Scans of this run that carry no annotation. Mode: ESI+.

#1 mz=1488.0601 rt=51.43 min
782.233|28, 1158.167|38, 1322.249|30, 1429.144|26, 1438.216|42, 1439.693|33, 1441.354|25, 1448.067|77, 1458.609|25, 1459.670|64, 1461.539|100, 1462.843|46, 1467.255|55, 1468.564|25, 1469.520|72, 1472.065|28, 1474.906|53, 1475.569|25

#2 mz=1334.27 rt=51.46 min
1180.791|15, 1241.028|14, 1249.038|13, 1249.909|15, 1260.856|18, 1270.508|15, 1286.014|15, 1287.523|14, 1288.596|17, 1302.517|15, 1304.261|35, 1305.950|30, 1308.287|19, 1309.941|100, 1311.270|13, 1314.183|30, 1315.873|17, 1316.699|19

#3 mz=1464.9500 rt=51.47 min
1255.846|24, 1289.782|22, 1348.621|23, 1353.007|38, 1366.493|18, 1370.895|33, 1416.373|73, 1418.012|35, 1422.780|31, 1426.211|22, 1427.570|26, 1430.061|25, 1436.697|22, 1438.910|100, 1441.455|32, 1444.260|23, 1445.281|32, 1447.697|22

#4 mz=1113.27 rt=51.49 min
934.397|20, 958.564|24, 975.433|23, 976.676|59, 1044.580|50, 1063.117|20, 1065.417|32, 1067.421|44, 1068.380|26, 1077.198|22, 1080.275|53, 1086.374|29, 1089.078|22, 1089.978|51, 1093.608|72, 1094.697|100, 1095.726|57, 1096.663|26

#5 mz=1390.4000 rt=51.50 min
854.389|20, 1195.925|25, 1209.369|24, 1230.562|25, 1238.766|21, 1239.387|22, 1280.829|18, 1321.845|29, 1345.293|24, 1346.089|81, 1352.387|70, 1356.542|27, 1362.339|26, 1362.999|20, 1365.209|100, 1367.579|83, 1369.559|23, 1370.763|47

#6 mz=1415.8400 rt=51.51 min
1305.658|9, 1313.079|34, 1320.822|10, 1330.896|13, 1341.039|11, 1346.404|42, 1351.239|16, 1368.186|18, 1369.457|10, 1374.595|11, 1375.951|100, 1376.770|24, 1382.188|22, 1386.849|15, 1387.844|15, 1389.564|33, 1398.381|12, 1399.265|11

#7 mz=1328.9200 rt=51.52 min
1231.445|19, 1243.209|21, 1246.691|18, 1258.829|21, 1270.814|18, 1278.592|26, 1281.469|23, 1282.603|22, 1290.409|24, 1292.512|31, 1293.523|54, 1297.144|100, 1299.615|19, 1306.024|19, 1307.361|27, 1308.443|32, 1310.797|37, 1315.696|18

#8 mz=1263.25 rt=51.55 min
1169.464|36, 1181.539|30, 1194.635|32, 1195.873|28, 1198.839|48, 1201.092|29, 1202.104|100, 1203.446|75, 1204.106|28, 1212.144|33, 1215.505|26, 1216.416|40, 1222.510|56, 1226.389|34, 1229.572|31, 1237.391|44, 1243.619|46, 1244.822|58

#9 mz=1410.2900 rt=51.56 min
863.777|35, 1129.351|33, 1197.192|22, 1204.458|22, 1256.278|53, 1263.654|26, 1265.323|70, 1321.596|26, 1331.157|53, 1339.888|24, 1350.734|23, 1352.586|32, 1357.624|37, 1372.429|28, 1374.208|100, 1386.375|27, 1389.989|30, 1391.768|51

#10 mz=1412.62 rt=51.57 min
1180.491|35, 1248.849|35, 1304.963|43, 1307.842|46, 1321.817|35, 1339.799|61, 1343.638|51, 1347.844|41, 1358.072|45, 1364.784|83, 1376.762|60, 1379.069|46, 1382.000|37, 1385.751|35, 1388.828|58, 1389.582|100, 1391.012|60, 1392.969|46

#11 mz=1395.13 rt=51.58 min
1070.536|32, 1225.903|32, 1232.163|95, 1259.087|46, 1278.169|34, 1287.231|31, 1318.296|61, 1333.244|70, 1347.983|32, 1349.693|73, 1350.686|50, 1353.401|100, 1358.915|32, 1360.352|61, 1361.885|29, 1366.567|52, 1367.660|35, 1371.798|48

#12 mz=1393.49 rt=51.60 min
846.730|16, 1133.994|16, 1236.152|22, 1239.297|18, 1262.241|19, 1314.701|74, 1346.112|19, 1357.043|52, 1357.852|19, 1363.211|19, 1365.406|100, 1367.104|24, 1368.316|16, 1370.490|40, 1371.244|55, 1371.957|16, 1376.056|20, 1381.036|53

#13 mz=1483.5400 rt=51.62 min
1195.463|6, 1196.921|11, 1222.085|5, 1277.367|10, 1308.501|6, 1408.608|6, 1419.988|16, 1422.117|7, 1424.508|6, 1435.199|11, 1444.701|12, 1446.356|100, 1449.506|7, 1452.678|18, 1457.993|6, 1464.482|13, 1466.271|8, 1467.183|6

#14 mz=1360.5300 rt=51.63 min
1242.661|32, 1266.998|31, 1275.714|27, 1282.372|22, 1295.418|23, 1296.809|23, 1298.149|100, 1308.221|38, 1311.098|25, 1326.385|34, 1327.632|38, 1333.222|83, 1333.872|56, 1334.753|63, 1339.013|27, 1339.912|23, 1340.603|23, 1346.264|23

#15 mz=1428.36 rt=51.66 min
957.007|20, 1269.482|15, 1329.578|13, 1366.415|18, 1385.562|54, 1386.414|84, 1391.059|14, 1394.202|37, 1395.033|35, 1396.836|100, 1398.367|18, 1400.148|45, 1402.002|20, 1403.369|16, 1405.048|16, 1407.584|23, 1408.471|25, 1409.251|18

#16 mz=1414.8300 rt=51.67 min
1047.274|23, 1252.630|22, 1268.997|30, 1320.537|19, 1341.174|24, 1345.619|21, 1364.812|17, 1373.826|22, 1376.378|16, 1380.856|37, 1382.817|15, 1384.812|26, 1388.373|28, 1390.073|100, 1394.524|48, 1395.714|18, 1396.702|18, 1399.155|20

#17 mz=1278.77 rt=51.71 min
829.677|75, 1173.826|46, 1185.804|36, 1209.107|42, 1215.221|100, 1223.475|78, 1231.627|29, 1233.292|32, 1239.876|27, 1242.051|62, 1249.952|48, 1254.496|87, 1255.663|28, 1256.910|32, 1258.078|88, 1259.718|49, 1261.210|26, 1262.927|45

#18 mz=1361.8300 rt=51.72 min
1177.598|23, 1250.103|23, 1252.043|22, 1281.761|42, 1303.656|25, 1309.760|22, 1322.281|69, 1324.195|27, 1326.125|27, 1326.801|100, 1329.052|22, 1330.565|22, 1331.906|31, 1332.842|45, 1333.639|46, 1336.667|96, 1341.513|32, 1344.955|31

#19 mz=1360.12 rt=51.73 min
1135.975|33, 1266.999|36, 1284.522|49, 1297.443|39, 1300.809|39, 1307.354|42, 1312.294|60, 1313.146|35, 1317.261|100, 1326.966|35, 1327.970|47, 1329.743|34, 1330.936|47, 1332.611|80, 1336.795|47, 1337.658|47, 1340.613|47, 1342.905|36

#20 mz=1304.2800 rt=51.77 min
1166.337|38, 1202.863|29, 1215.945|23, 1234.483|21, 1257.520|22, 1267.958|41, 1268.655|27, 1269.411|34, 1273.225|29, 1276.912|39, 1277.972|46, 1278.898|38, 1280.422|20, 1282.894|100, 1283.759|39, 1284.559|56, 1285.253|26, 1291.667|26

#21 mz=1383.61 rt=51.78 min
1111.361|42, 1212.854|48, 1224.536|39, 1250.323|42, 1300.068|56, 1302.119|38, 1314.019|65, 1318.750|40, 1328.024|100, 1350.750|45, 1351.784|58, 1353.112|70, 1354.369|90, 1355.481|38, 1356.738|96, 1359.786|68, 1363.178|49, 1364.210|47

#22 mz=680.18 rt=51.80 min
542.820|83, 543.772|24, 544.785|44, 552.689|23, 562.902|17, 594.829|22, 610.771|100, 611.748|42, 612.791|52, 622.788|30, 632.756|24, 633.732|26, 660.774|18, 661.597|69, 662.420|26, 663.541|27, 669.719|26, 671.276|19

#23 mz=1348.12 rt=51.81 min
1212.336|42, 1252.116|27, 1254.727|25, 1268.090|38, 1278.701|37, 1300.734|57, 1314.448|100, 1316.928|85, 1317.772|43, 1319.523|26, 1322.044|26, 1323.460|36, 1325.574|37, 1327.101|30, 1328.391|53, 1329.431|25, 1340.089|31, 1341.795|25

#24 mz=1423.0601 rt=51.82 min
978.070|20, 1078.127|22, 1090.006|36, 1178.106|14, 1190.020|47, 1289.978|93, 1291.098|14, 1299.712|9, 1322.415|11, 1358.321|13, 1363.264|9, 1384.595|10, 1386.860|11, 1395.549|17, 1398.125|11, 1404.306|8, 1405.557|9, 1423.059|100

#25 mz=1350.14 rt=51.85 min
911.357|27, 1074.110|39, 1265.116|34, 1280.511|40, 1287.217|80, 1288.569|45, 1292.457|34, 1302.657|23, 1313.946|38, 1316.530|50, 1321.212|72, 1324.382|30, 1326.472|100, 1328.599|23, 1329.415|50, 1330.540|32, 1333.844|45, 1339.546|24

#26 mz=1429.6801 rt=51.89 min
908.044|18, 1049.339|16, 1216.643|20, 1289.061|30, 1291.816|16, 1323.860|17, 1326.768|20, 1335.431|33, 1365.167|27, 1388.976|20, 1391.923|34, 1401.752|32, 1404.308|30, 1404.946|100, 1406.978|17, 1409.747|25, 1410.603|16, 1418.809|18

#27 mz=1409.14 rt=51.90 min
1121.209|19, 1174.007|22, 1231.392|23, 1278.359|18, 1286.067|25, 1290.252|18, 1330.998|39, 1334.018|56, 1357.394|33, 1362.011|22, 1371.308|65, 1373.247|23, 1375.198|50, 1378.985|37, 1380.525|61, 1382.463|100, 1387.350|39, 1388.687|50

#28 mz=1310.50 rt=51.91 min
1201.968|46, 1207.506|79, 1221.771|42, 1226.976|50, 1234.339|99, 1260.436|78, 1261.956|49, 1271.399|69, 1272.730|66, 1277.897|53, 1279.122|86, 1283.654|83, 1285.034|43, 1290.348|60, 1291.115|100, 1292.741|62, 1294.522|72, 1297.602|45

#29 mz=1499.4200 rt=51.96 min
1396.791|8, 1398.119|8, 1407.859|10, 1436.233|13, 1439.199|9, 1441.925|10, 1443.821|17, 1445.701|30, 1451.522|10, 1461.733|12, 1465.819|50, 1467.382|8, 1469.631|17, 1470.688|21, 1473.844|100, 1475.400|10, 1477.859|8, 1479.776|9

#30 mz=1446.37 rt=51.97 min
1188.609|12, 1221.581|11, 1235.858|10, 1336.933|16, 1342.888|12, 1358.887|100, 1368.666|14, 1376.137|21, 1377.415|12, 1389.494|17, 1398.467|13, 1399.744|38, 1400.591|18, 1407.014|10, 1410.630|16, 1417.235|35, 1423.012|72, 1426.879|21

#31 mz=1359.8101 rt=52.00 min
1135.516|32, 1189.804|49, 1231.397|22, 1247.682|29, 1273.579|35, 1281.224|41, 1282.175|36, 1302.938|32, 1309.652|24, 1313.321|26, 1314.541|30, 1315.987|30, 1321.193|30, 1322.702|46, 1328.020|24, 1333.074|27, 1335.917|100, 1339.431|28

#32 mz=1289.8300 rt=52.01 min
752.203|70, 816.527|70, 1126.729|32, 1140.319|39, 1160.781|34, 1179.692|49, 1222.811|71, 1229.463|57, 1233.553|66, 1243.802|32, 1244.659|35, 1251.337|34, 1252.178|82, 1255.169|46, 1256.798|32, 1261.931|34, 1270.183|100, 1280.061|40

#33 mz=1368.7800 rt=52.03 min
964.576|23, 1144.089|24, 1247.277|27, 1249.112|34, 1265.616|19, 1267.049|31, 1268.322|22, 1284.996|41, 1295.924|21, 1309.247|19, 1321.779|52, 1331.930|29, 1334.080|44, 1335.063|27, 1336.870|100, 1338.322|25, 1348.917|68, 1351.572|55

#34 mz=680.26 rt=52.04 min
542.723|100, 543.747|41, 544.743|30, 552.849|27, 560.843|30, 562.838|35, 594.890|24, 610.748|96, 611.736|70, 612.746|70, 620.677|46, 622.725|36, 632.841|45, 633.795|40, 634.988|35, 661.058|33, 662.379|32, 663.348|66

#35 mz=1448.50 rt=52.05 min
1294.155|14, 1326.205|38, 1334.681|20, 1347.703|14, 1371.087|100, 1387.168|70, 1388.287|16, 1394.852|42, 1397.695|14, 1398.507|29, 1401.082|18, 1406.492|52, 1412.311|28, 1413.213|14, 1415.076|34, 1419.773|16, 1423.108|21, 1433.212|15

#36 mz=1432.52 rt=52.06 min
1239.751|43, 1285.404|26, 1299.266|34, 1330.483|51, 1344.442|29, 1352.252|25, 1372.262|59, 1373.468|33, 1378.405|27, 1380.780|27, 1383.941|28, 1386.006|32, 1389.744|29, 1396.101|93, 1398.852|55, 1401.159|100, 1407.579|41, 1416.217|31

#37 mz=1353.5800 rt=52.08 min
1281.238|75, 1283.497|26, 1284.933|31, 1296.076|24, 1303.405|50, 1309.471|52, 1313.805|34, 1317.168|65, 1318.614|24, 1321.002|43, 1322.168|38, 1323.271|48, 1326.112|28, 1326.893|25, 1329.223|100, 1331.088|77, 1335.209|37, 1343.452|22

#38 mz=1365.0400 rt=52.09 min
1108.041|100, 1179.612|39, 1237.773|49, 1264.948|44, 1283.692|52, 1294.940|36, 1306.417|45, 1313.860|47, 1324.092|61, 1325.071|52, 1327.686|79, 1330.401|52, 1332.751|42, 1336.794|34, 1338.217|48, 1344.235|99, 1345.617|67, 1346.813|74

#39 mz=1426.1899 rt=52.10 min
1269.107|12, 1270.857|25, 1343.660|16, 1364.731|10, 1371.919|11, 1374.491|14, 1379.621|12, 1381.685|14, 1384.252|23, 1387.762|10, 1392.991|20, 1393.833|100, 1399.595|40, 1402.058|18, 1403.420|11, 1405.381|9, 1406.974|9, 1423.990|70

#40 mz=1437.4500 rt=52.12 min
1249.863|12, 1285.716|17, 1299.454|19, 1309.377|14, 1326.969|12, 1371.199|12, 1377.005|41, 1377.781|45, 1386.260|21, 1398.600|100, 1399.955|41, 1401.654|15, 1404.521|22, 1405.485|58, 1408.070|81, 1409.094|52, 1412.068|21, 1425.861|14

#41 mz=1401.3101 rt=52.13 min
804.116|35, 1281.181|34, 1318.993|34, 1323.669|42, 1324.477|37, 1333.943|63, 1340.638|48, 1343.186|38, 1348.424|41, 1355.456|51, 1366.486|54, 1367.636|45, 1369.544|41, 1370.765|66, 1372.430|43, 1379.936|34, 1381.362|52, 1383.359|100

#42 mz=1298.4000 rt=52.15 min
794.133|12, 1192.820|41, 1229.394|11, 1230.455|9, 1257.568|10, 1260.800|10, 1262.433|21, 1266.770|20, 1268.359|12, 1272.386|13, 1273.513|100, 1274.515|19, 1275.488|11, 1277.981|7, 1279.077|13, 1280.238|11, 1281.707|7, 1282.785|8

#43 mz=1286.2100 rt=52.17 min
861.264|100, 1034.355|20, 1149.959|21, 1199.762|21, 1204.595|98, 1209.265|23, 1211.002|31, 1237.201|23, 1239.174|42, 1248.599|33, 1249.474|24, 1256.825|21, 1257.968|31, 1261.212|24, 1267.496|32, 1268.688|31, 1270.563|21, 1273.428|28

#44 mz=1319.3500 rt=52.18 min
1211.038|84, 1213.747|23, 1248.209|32, 1265.266|24, 1269.490|24, 1280.502|99, 1284.428|32, 1287.422|100, 1289.457|32, 1290.283|32, 1291.273|53, 1292.395|25, 1295.076|36, 1297.098|31, 1298.865|23, 1299.939|41, 1302.007|36, 1308.680|28

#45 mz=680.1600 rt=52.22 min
542.788|89, 543.705|21, 544.843|69, 552.763|20, 562.773|33, 564.828|20, 594.775|20, 610.714|100, 611.749|36, 612.730|48, 619.617|20, 620.794|43, 622.690|26, 632.886|26, 633.835|32, 661.387|39, 662.640|44, 663.516|25

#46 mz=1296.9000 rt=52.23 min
563.810|32, 807.513|29, 864.401|38, 913.861|41, 1132.539|43, 1192.012|42, 1214.486|100, 1229.448|38, 1248.931|54, 1250.758|53, 1253.318|58, 1257.068|47, 1260.371|54, 1261.422|29, 1265.376|48, 1275.009|95, 1276.092|48, 1277.252|48

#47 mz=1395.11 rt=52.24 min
860.340|35, 1171.604|35, 1254.026|39, 1283.753|34, 1296.217|35, 1325.341|29, 1327.242|46, 1332.926|60, 1336.489|64, 1343.471|30, 1347.603|28, 1351.565|87, 1355.134|41, 1355.851|100, 1361.305|31, 1365.387|51, 1366.718|38, 1369.780|31

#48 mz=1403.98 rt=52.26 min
1239.956|21, 1267.022|45, 1301.258|27, 1312.403|27, 1333.442|24, 1344.464|29, 1348.053|31, 1353.322|29, 1358.961|82, 1360.874|74, 1367.678|23, 1371.363|21, 1376.022|100, 1377.649|29, 1380.706|22, 1383.807|23, 1385.544|45, 1388.356|25

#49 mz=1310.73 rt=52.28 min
1107.516|22, 1148.870|41, 1172.685|23, 1212.475|24, 1218.453|82, 1256.658|24, 1257.972|100, 1261.231|50, 1268.219|24, 1273.748|22, 1274.747|26, 1276.971|36, 1278.584|23, 1280.850|39, 1283.418|28, 1290.128|37, 1294.046|30, 1300.115|23

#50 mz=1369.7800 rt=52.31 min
572.910|23, 1077.026|30, 1119.193|24, 1282.018|24, 1288.031|24, 1301.656|33, 1302.892|42, 1320.138|100, 1328.215|29, 1331.219|52, 1332.507|36, 1336.412|30, 1337.226|43, 1344.737|93, 1348.834|79, 1349.778|24, 1351.232|94, 1352.926|27

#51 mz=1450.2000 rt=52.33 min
1248.205|10, 1248.865|13, 1370.636|11, 1388.396|69, 1389.904|12, 1396.417|16, 1401.123|100, 1412.640|15, 1413.793|15, 1414.444|17, 1417.896|37, 1418.606|19, 1420.647|11, 1425.279|44, 1426.176|29, 1428.571|11, 1429.844|19, 1431.643|11

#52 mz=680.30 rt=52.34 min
542.681|75, 543.730|29, 544.675|39, 552.910|21, 560.698|26, 562.860|43, 564.786|31, 594.812|21, 610.775|100, 611.935|47, 612.866|70, 620.762|45, 632.795|39, 633.795|31, 660.755|26, 661.630|34, 662.592|28, 663.404|33

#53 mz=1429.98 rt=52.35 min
1238.407|22, 1287.818|20, 1310.056|23, 1312.026|33, 1322.217|21, 1348.772|23, 1359.830|22, 1361.920|30, 1366.316|24, 1381.131|33, 1383.233|55, 1393.375|29, 1394.842|19, 1401.499|25, 1404.960|99, 1406.472|40, 1407.587|100, 1410.164|21

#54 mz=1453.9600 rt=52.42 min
1336.152|18, 1345.085|15, 1367.283|15, 1384.436|16, 1403.385|16, 1406.929|19, 1407.597|19, 1410.281|16, 1421.269|82, 1422.175|17, 1423.764|22, 1428.114|62, 1429.122|100, 1430.003|28, 1432.089|46, 1435.056|25, 1436.212|40, 1438.722|15

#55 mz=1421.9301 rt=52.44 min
866.147|10, 958.084|6, 966.024|6, 978.075|15, 979.171|6, 979.929|4, 1077.996|37, 1079.011|6, 1090.016|39, 1090.963|7, 1169.915|6, 1177.969|21, 1178.929|7, 1190.030|55, 1191.077|14, 1269.953|8, 1289.983|100, 1290.995|12

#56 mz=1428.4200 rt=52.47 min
1154.036|53, 1330.345|58, 1347.143|53, 1357.018|64, 1362.853|89, 1367.085|57, 1371.789|79, 1373.443|78, 1378.170|52, 1393.232|100, 1395.452|67, 1396.282|97, 1398.725|65, 1407.223|59, 1408.550|68, 1410.864|53, 1419.106|93, 1426.059|54

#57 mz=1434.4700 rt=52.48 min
998.734|8, 1273.062|31, 1315.776|8, 1316.977|13, 1333.483|9, 1341.650|11, 1365.015|15, 1388.207|9, 1397.832|27, 1405.050|40, 1405.702|14, 1407.078|100, 1407.966|11, 1409.266|13, 1410.421|50, 1412.835|23, 1413.581|22, 1415.136|14

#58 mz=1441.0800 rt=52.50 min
1320.881|24, 1334.680|73, 1344.425|25, 1347.266|17, 1365.984|17, 1368.188|23, 1371.575|25, 1377.481|17, 1391.824|17, 1393.297|100, 1407.937|18, 1408.859|17, 1410.436|18, 1413.012|27, 1414.251|53, 1416.237|86, 1417.019|30, 1425.466|26

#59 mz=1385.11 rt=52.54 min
1180.273|19, 1262.532|21, 1286.640|100, 1296.942|19, 1299.719|18, 1306.680|26, 1315.444|22, 1322.753|25, 1326.836|18, 1329.482|28, 1346.077|31, 1355.155|19, 1359.305|34, 1360.264|17, 1364.562|21, 1366.356|28, 1367.831|19, 1368.790|22

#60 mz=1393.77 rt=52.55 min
612.643|15, 1035.478|15, 1251.214|17, 1273.213|32, 1332.892|14, 1335.426|24, 1337.093|35, 1338.612|18, 1342.484|58, 1345.738|62, 1355.628|57, 1356.701|31, 1364.103|21, 1366.620|37, 1368.382|19, 1370.265|100, 1373.225|22, 1386.184|16

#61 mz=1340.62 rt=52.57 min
1209.912|23, 1234.391|21, 1235.985|30, 1248.294|19, 1271.680|24, 1272.405|22, 1276.750|37, 1278.086|33, 1279.076|19, 1282.675|62, 1292.978|21, 1295.487|18, 1307.907|30, 1310.206|25, 1311.379|20, 1315.603|100, 1317.101|23, 1321.855|75

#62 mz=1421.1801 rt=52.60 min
978.056|32, 978.943|8, 1078.072|24, 1079.022|9, 1090.007|55, 1091.095|12, 1178.007|16, 1189.998|63, 1191.061|13, 1285.643|8, 1289.930|100, 1291.018|35, 1339.056|43, 1375.818|38, 1383.078|10, 1396.719|8, 1399.660|8, 1401.874|15

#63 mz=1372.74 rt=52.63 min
984.426|27, 1206.564|26, 1252.105|77, 1252.749|27, 1270.578|40, 1271.901|100, 1273.544|59, 1276.641|30, 1280.870|41, 1285.633|39, 1318.311|28, 1325.019|29, 1338.603|37, 1342.286|38, 1344.239|71, 1345.402|50, 1354.413|33, 1359.404|43

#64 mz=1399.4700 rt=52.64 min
1021.766|71, 1232.288|91, 1336.474|43, 1339.690|100, 1346.417|42, 1353.536|33, 1355.790|38, 1357.239|35, 1363.815|52, 1365.448|66, 1369.590|36, 1371.128|38, 1372.152|88, 1374.227|68, 1375.819|38, 1378.407|35, 1380.501|48, 1382.582|34

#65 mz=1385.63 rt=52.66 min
1034.664|21, 1179.998|12, 1282.704|16, 1309.227|19, 1312.463|11, 1328.466|29, 1336.177|12, 1337.118|22, 1341.612|48, 1345.537|21, 1350.699|18, 1353.542|100, 1354.575|21, 1356.945|11, 1361.823|32, 1362.695|17, 1364.130|20, 1376.788|11

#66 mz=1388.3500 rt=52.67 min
867.968|30, 1053.894|34, 1158.689|32, 1238.477|36, 1265.403|32, 1308.687|33, 1338.443|48, 1341.004|52, 1342.467|44, 1344.663|39, 1349.682|29, 1352.263|50, 1356.479|42, 1358.640|58, 1360.232|39, 1361.534|79, 1364.252|100, 1366.615|33

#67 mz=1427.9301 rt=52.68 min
1008.424|31, 1010.750|28, 1149.106|36, 1209.593|34, 1234.389|39, 1297.418|27, 1328.097|58, 1363.990|49, 1366.771|52, 1367.455|40, 1383.588|32, 1384.609|41, 1386.911|68, 1389.787|76, 1391.494|100, 1397.222|41, 1400.862|29, 1409.806|27

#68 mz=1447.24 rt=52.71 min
1278.044|22, 1281.942|35, 1333.887|29, 1388.023|95, 1390.976|34, 1398.656|34, 1412.550|22, 1414.781|46, 1415.691|26, 1416.320|71, 1417.850|31, 1418.729|48, 1421.316|36, 1422.351|100, 1424.230|35, 1425.845|35, 1426.953|60, 1427.954|27

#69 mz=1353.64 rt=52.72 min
1179.450|23, 1180.253|25, 1246.160|24, 1259.490|30, 1272.312|30, 1301.066|37, 1305.628|25, 1306.470|27, 1307.191|26, 1309.695|63, 1317.655|27, 1322.405|36, 1326.642|100, 1331.037|44, 1332.018|28, 1333.159|57, 1334.326|49, 1334.979|99

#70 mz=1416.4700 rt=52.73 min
698.453|18, 1137.305|23, 1327.671|19, 1338.126|20, 1350.280|20, 1361.768|47, 1365.469|21, 1368.902|53, 1379.388|22, 1381.529|20, 1382.829|73, 1383.547|100, 1384.837|18, 1387.220|17, 1392.365|31, 1393.188|55, 1394.101|18, 1394.867|18

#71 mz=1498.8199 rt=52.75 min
953.835|36, 1155.402|22, 1236.358|31, 1274.613|23, 1277.229|14, 1374.338|32, 1378.220|25, 1385.248|33, 1420.895|20, 1442.244|48, 1447.760|27, 1461.958|15, 1468.075|26, 1471.389|24, 1473.393|21, 1474.512|100, 1476.001|34, 1478.519|21

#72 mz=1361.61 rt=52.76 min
1025.791|12, 1034.749|14, 1204.119|13, 1237.045|13, 1250.580|12, 1283.583|14, 1285.037|18, 1302.135|15, 1306.112|31, 1314.028|12, 1319.041|15, 1330.729|13, 1335.491|13, 1336.617|16, 1337.336|100, 1340.379|16, 1342.872|22, 1354.351|13

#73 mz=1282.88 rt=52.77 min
795.696|14, 1066.428|19, 1117.628|38, 1186.914|25, 1194.264|18, 1210.694|25, 1213.418|31, 1223.650|42, 1231.647|15, 1250.576|28, 1251.692|48, 1253.326|100, 1255.135|31, 1259.482|34, 1260.116|26, 1263.038|26, 1264.807|18, 1272.811|37

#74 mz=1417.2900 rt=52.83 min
1089.443|27, 1158.273|33, 1244.015|43, 1256.449|49, 1280.355|29, 1285.821|77, 1296.414|33, 1303.285|42, 1312.446|27, 1362.729|100, 1363.617|33, 1364.252|42, 1369.499|39, 1370.312|38, 1381.027|71, 1385.720|62, 1390.252|95, 1394.761|49

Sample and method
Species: Prochlorococcus marinus
MS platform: LTQ XL
Preparation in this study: Total lipid extract of culture; LTQ XL mass spectrometry, positive ion mode.
Sample: extract: total lipid extract; method: LTQ XL, positive mode; material: culture cells; strain: MIT 9215
Project: Prochlorococcus marinus str. MIT 9215 TLE positive mode
